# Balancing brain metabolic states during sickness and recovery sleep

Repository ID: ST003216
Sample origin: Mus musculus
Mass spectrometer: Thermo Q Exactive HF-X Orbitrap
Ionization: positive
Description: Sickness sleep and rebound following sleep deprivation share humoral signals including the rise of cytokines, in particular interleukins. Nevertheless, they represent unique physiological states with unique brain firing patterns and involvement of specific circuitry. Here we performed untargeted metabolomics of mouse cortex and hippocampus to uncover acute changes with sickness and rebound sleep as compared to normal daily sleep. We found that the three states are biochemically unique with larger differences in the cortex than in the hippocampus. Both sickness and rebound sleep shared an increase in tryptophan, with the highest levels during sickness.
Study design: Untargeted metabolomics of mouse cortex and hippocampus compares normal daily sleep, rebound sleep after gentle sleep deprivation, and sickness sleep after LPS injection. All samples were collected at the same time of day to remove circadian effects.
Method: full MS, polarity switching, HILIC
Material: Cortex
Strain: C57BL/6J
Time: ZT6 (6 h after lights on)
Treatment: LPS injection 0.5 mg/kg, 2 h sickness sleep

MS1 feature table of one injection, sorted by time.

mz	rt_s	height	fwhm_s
124.097	13	1.9e6	6
171.113	15	5.1e6	14
132.102	15	1.3e6	8
103.087	21	5.3e5	9
112.087	21	4.8e5	8
76.039	21	3.9e5	8
85.076	23	1.9e6	7
110.071	23	4.6e5	8
98.071	24	9.0e5	8
136.022	25	1.2e6	16
85.076	34	5.2e5	5
212.098	38	5.8e5	3
136.022	40	1.1e6	9
194.084	46	4.8e6	26
125.071	46	3.8e6	33
132.102	46	1.3e6	45
212.090	46	3.2e5	21
212.071	46	2.6e5	38
239.139	47	4.7e6	16
136.022	48	1.1e6	8
85.076	52	3.5e6	5
98.071	52	1.2e6	5
103.087	52	1.1e6	6
112.087	52	7.3e5	5
110.071	52	7.2e5	5
97.076	52	3.5e5	5
76.039	52	3.4e5	3
101.035	52	2.6e5	6
194.084	55	4.9e6	10
136.087	58	2.5e5	7
85.076	60	3.9e6	3
217.107	60	2.7e6	9
124.097	60	2.0e6	29
98.071	60	1.7e6	5
103.087	60	1.0e6	8
99.055	60	9.8e5	5
112.087	60	9.5e5	5
74.060	60	8.8e5	61
110.071	60	8.3e5	5
84.056	60	6.6e5	5
